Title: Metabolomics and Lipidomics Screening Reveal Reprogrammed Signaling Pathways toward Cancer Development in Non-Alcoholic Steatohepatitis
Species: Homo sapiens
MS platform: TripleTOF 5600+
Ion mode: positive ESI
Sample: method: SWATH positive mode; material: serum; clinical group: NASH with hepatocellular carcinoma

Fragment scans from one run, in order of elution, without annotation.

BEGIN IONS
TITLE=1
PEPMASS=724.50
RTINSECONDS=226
721.692 37
715.219 37
704.634 48
703.659 48
701.234 60
694.243 48
692.793 24
617.963 45
593.939 33
592.745 100
560.766 43
535.833 42
529.799 32
500.758 31
492.679 41
453.333 29
451.891 29
449.906 29
431.704 38
405.947 28
401.922 27
365.923 35
357.909 26
349.947 65
296.066 24
257.993 29
242.021 68
226.049 41
220.030 24
219.027 51
204.065 33
203.058 26
192.041 22
176.064 24
114.892 30
112.894 68
END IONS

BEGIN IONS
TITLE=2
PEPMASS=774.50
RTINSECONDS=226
763.399 18
762.193 21
761.233 37
760.600 18
760.236 100
759.235 72
758.216 95
753.610 5
751.730 18
670.640 9
622.535 8
621.687 4
578.861 8
546.748 8
503.127 11
467.392 11
448.684 4
431.082 7
429.092 24
403.047 13
356.089 3
355.067 9
341.017 12
298.784 9
281.051 20
258.004 8
242.018 17
232.898 5
221.079 10
220.039 7
219.029 20
203.052 7
114.894 4
112.893 11
END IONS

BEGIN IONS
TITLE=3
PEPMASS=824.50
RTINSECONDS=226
818.386 13
817.521 38
816.226 25
814.560 13
814.411 25
813.859 38
803.942 25
801.678 25
798.661 37
776.834 49
772.420 12
766.383 49
763.610 24
759.802 36
754.723 48
714.429 82
712.460 47
664.117 45
639.782 33
637.811 33
601.739 22
533.805 30
524.608 40
400.983 26
397.320 26
357.073 100
356.071 17
355.071 83
281.048 33
257.990 28
242.031 41
220.026 42
219.025 59
176.056 12
114.894 26
112.894 52
END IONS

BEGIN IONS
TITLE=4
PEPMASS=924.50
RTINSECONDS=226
922.044 61
921.995 22
921.612 26
914.513 43
911.279 17
909.267 70
908.264 96
906.837 26
906.417 17
906.249 100
905.651 35
904.920 17
902.692 26
900.725 13
875.644 34
874.671 8
866.770 25
830.364 8
826.368 17
818.499 8
816.694 33
808.365 25
772.424 32
725.631 31
606.575 7
430.095 18
429.076 6
379.935 11
355.085 11
242.017 13
219.026 19
185.025 12
116.888 9
114.896 19
112.896 5
END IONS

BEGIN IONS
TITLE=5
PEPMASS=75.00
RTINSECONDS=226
73.066 4
70.063 4
70.047 3
69.068 3
69.043 17
67.054 4
65.038 4
61.036 26
60.081 2
60.044 38
59.050 100
58.879 3
58.064 5
58.033 4
56.050 2
55.054 6
53.038 3
53.001 19
51.023 5
END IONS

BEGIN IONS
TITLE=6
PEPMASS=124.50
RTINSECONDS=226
122.094 9
121.030 19
119.084 9
119.040 13
118.085 55
109.096 10
109.011 10
108.079 15
103.050 11
91.054 33
90.972 7
87.043 7
86.095 100
85.064 12
84.043 18
83.050 8
81.069 9
79.054 18
77.038 27
73.063 24
72.079 10
70.064 30
69.071 13
67.054 22
65.038 36
61.032 8
59.071 14
59.048 48
58.064 43
57.068 7
57.055 8
56.048 11
55.054 15
55.024 12
53.038 7
51.021 13
END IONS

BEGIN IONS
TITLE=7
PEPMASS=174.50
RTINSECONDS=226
171.112 32
170.084 15
169.035 26
166.054 15
165.054 71
163.117 10
163.036 24
162.111 48
161.093 10
159.085 9
158.096 9
157.095 36
154.082 8
152.070 19
149.020 32
148.077 9
147.043 30
145.052 12
143.115 9
137.075 21
136.074 100
134.058 14
132.100 8
130.085 13
123.043 56
119.048 45
116.069 10
107.047 8
95.048 17
93.065 12
91.053 45
85.026 10
84.079 13
77.037 15
70.064 18
69.069 9
END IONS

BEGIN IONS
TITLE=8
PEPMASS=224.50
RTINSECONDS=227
220.182 41
219.176 31
217.196 19
207.173 16
207.031 18
206.165 21
205.158 100
205.060 15
204.062 22
203.145 16
203.052 75
177.127 21
177.054 16
165.055 18
159.066 19
153.125 16
149.022 82
147.116 14
145.102 27
142.086 22
141.000 16
135.116 17
133.099 17
131.083 15
130.075 18
129.068 30
121.028 18
119.084 23
95.085 13
93.071 13
91.055 27
77.039 17
70.067 17
69.070 21
57.070 15
55.055 15
END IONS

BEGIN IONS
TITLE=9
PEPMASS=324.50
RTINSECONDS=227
321.282 13
321.168 12
318.139 12
311.293 18
310.177 17
308.137 12
307.241 12
302.129 19
301.142 28
297.225 11
295.223 12
281.045 12
280.082 20
257.245 13
242.018 12
234.128 11
226.043 39
225.119 12
219.019 12
204.061 15
203.053 100
199.166 43
197.927 35
192.042 36
191.034 19
180.893 12
177.061 25
176.988 14
176.064 26
170.042 15
159.028 23
157.054 16
155.071 12
132.100 15
112.895 15
96.920 16
END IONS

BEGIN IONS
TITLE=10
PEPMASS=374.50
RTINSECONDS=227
372.104 19
371.315 6
371.104 48
370.248 4
359.054 4
358.069 10
357.070 33
356.071 39
355.072 100
354.954 4
351.928 6
343.965 4
341.105 5
285.008 9
283.050 4
282.054 4
281.053 15
270.001 5
268.997 18
268.001 23
267.000 79
266.009 4
265.020 5
250.968 9
242.020 8
226.044 13
207.033 5
204.059 10
203.053 39
199.926 10
192.039 6
182.081 5
176.066 11
150.027 4
149.023 26
73.046 17
END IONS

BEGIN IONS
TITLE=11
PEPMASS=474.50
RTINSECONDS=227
463.148 8
462.147 20
459.174 10
447.118 22
446.123 35
445.116 54
432.090 10
431.085 19
430.090 15
429.089 37
370.121 8
369.122 21
344.018 8
343.013 20
342.018 34
341.017 100
324.990 14
297.095 7
295.101 14
282.051 10
281.052 22
242.016 8
226.045 19
225.044 9
223.077 17
222.084 10
221.083 34
208.033 7
207.032 27
192.042 12
180.892 7
176.063 8
149.046 8
148.063 8
147.063 39
73.046 16
END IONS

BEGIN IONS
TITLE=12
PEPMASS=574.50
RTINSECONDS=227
572.221 24
559.075 47
552.214 100
534.204 35
528.848 23
522.624 46
504.606 22
421.887 31
419.978 41
404.847 90
369.110 48
355.063 43
350.898 28
309.227 35
301.145 43
297.101 82
293.975 26
288.762 25
285.154 34
283.051 38
282.036 25
257.994 28
245.104 23
242.016 94
232.888 35
227.049 34
226.044 79
223.085 56
222.869 30
222.086 34
221.080 67
208.014 50
207.035 69
176.065 40
132.102 58
112.895 29
END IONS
